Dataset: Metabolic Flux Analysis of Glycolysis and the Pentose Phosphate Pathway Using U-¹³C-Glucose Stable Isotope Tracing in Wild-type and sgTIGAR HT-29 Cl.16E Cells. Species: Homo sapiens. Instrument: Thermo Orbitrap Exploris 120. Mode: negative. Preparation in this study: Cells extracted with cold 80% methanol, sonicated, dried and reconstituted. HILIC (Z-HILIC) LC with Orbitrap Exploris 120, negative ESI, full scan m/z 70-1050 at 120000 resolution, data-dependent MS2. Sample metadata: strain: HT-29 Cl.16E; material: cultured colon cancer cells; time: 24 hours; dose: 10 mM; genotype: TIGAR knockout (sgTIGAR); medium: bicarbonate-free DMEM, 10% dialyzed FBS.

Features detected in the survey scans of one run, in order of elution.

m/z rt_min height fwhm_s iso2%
120.9806 5.82 3.8e5 2 -
811.1093 5.82 3.2e5 1 -
427.9643 5.82 2.7e5 1 -
453.0209 5.82 2.6e5 2 -
565.0481 5.82 2.0e5 2 -
115.0037 5.82 1.3e6 2 -
196.0365 5.82 1.0e6 2 -
112.0517 5.82 5.5e5 7 -
90.0188 5.82 2.3e5 6 -
72.0172 5.82 2.2e5 2 -
454.0242 5.82 2.2e5 2 -
664.0568 5.82 2.2e5 2 -
435.0524 5.82 1.4e6 2 -
430.0355 5.82 5.0e5 2 -
514.0326 5.82 3.2e5 2 30
513.0293 5.82 2.8e5 2 -
643.0776 5.82 2.6e5 2 -
203.0866 5.83 9.6e5 3 -
150.9707 5.83 6.9e5 2 -
171.9913 5.83 5.6e5 2 -
117.0104 5.83 1.7e6 4 -
73.0206 5.83 7.0e5 5 -
102.9703 5.83 3.1e5 2 -
80.9633 5.83 3.0e5 2 -
642.0745 5.83 2.7e5 2 -
387.9718 5.83 2.5e5 2 -
274.0086 5.83 2.2e5 2 -
139.0319 5.83 2.0e5 7 -
120.9809 5.84 2.0e6 2 -
111.0088 5.84 1.6e6 2 -
115.0037 5.84 1.5e6 4 -
232.0105 5.84 1.5e6 3 -
197.0398 5.84 1.4e6 2 -
158.9254 5.84 1.3e6 2 -
74.0239 5.84 1.2e6 6 -
501.0307 5.84 1.2e6 2 -
865.1181 5.84 1.1e6 2 5
519.0413 5.84 1.1e6 3 -
654.0823 5.84 1.0e6 2 -
311.9769 5.84 8.0e5 2 -
308.0055 5.84 6.9e5 3 -
730.0770 5.84 6.8e5 2 -
71.0139 5.84 4.4e5 6 -
963.0946 5.84 4.4e5 2 -
271.9843 5.84 4.2e5 2 -
200.9472 5.84 3.9e5 2 -
74.9998 5.84 3.3e5 7 -
523.0125 5.84 3.0e5 2 -
403.0538 5.84 2.9e5 2 -
948.6534 5.84 2.4e5 1 -
614.0893 5.84 2.0e5 2 -
443.0462 5.84 9.6e5 3 -
92.0345 5.84 7.3e5 9 -
476.0782 5.84 4.7e5 2 -
941.1128 5.84 4.7e5 2 -
91.0311 5.84 2.2e5 5 -
752.0598 5.85 6.7e5 3 -
676.0641 5.85 2.9e5 2 -
264.0392 5.85 2.1e5 2 -
887.1002 5.85 2.1e5 2 -
195.0331 5.85 1.6e6 4 -
112.0517 5.85 1.3e6 6 -
116.0256 5.85 5.6e5 3 -
87.0087 5.85 2.8e5 6 -
850.0358 5.85 2.4e5 3 -
985.0760 5.85 2.3e5 2 -
363.0194 5.85 2.3e5 2 -
196.0365 5.86 1.9e6 4 -
168.9815 5.86 1.5e6 1 -
197.0398 5.86 1.3e6 2 -
113.0155 5.86 6.3e5 5 -
112.0121 5.86 6.2e5 3 -
541.0230 5.86 5.2e5 4 -
364.9677 5.86 3.8e5 3 -
774.0419 5.86 3.5e5 2 -
409.9537 5.86 2.4e5 3 -
872.0183 5.86 2.1e5 2 -
196.8948 5.86 1.7e6 1 -
111.0088 5.86 1.6e6 3 -
329.9874 5.86 5.4e5 4 -
351.9693 5.86 4.4e5 2 -
563.0050 5.86 3.1e5 2 -
173.0091 5.86 2.7e5 5 -
639.0003 5.86 2.6e5 2 -
660.9826 5.86 2.4e5 2 -
117.0104 5.86 1.2e6 1 -
115.0222 5.86 8.0e5 5 -
427.9643 5.86 2.3e5 2 -
682.9646 5.86 2.0e5 1 -
194.0298 5.87 6.8e5 4 -
547.9232 5.87 2.1e5 2 -
296.8948 5.87 2.1e5 2 -
318.8768 5.87 4.2e5 4 -
116.9286 5.87 2.8e5 2 -
154.9656 5.88 2.1e5 5 -
203.0230 5.88 2.8e5 4 -
469.0979 5.88 2.3e5 2 -
467.0912 5.88 2.1e5 2 -
141.0169 5.89 1.6e6 2 -
115.0037 5.89 1.0e6 2 -
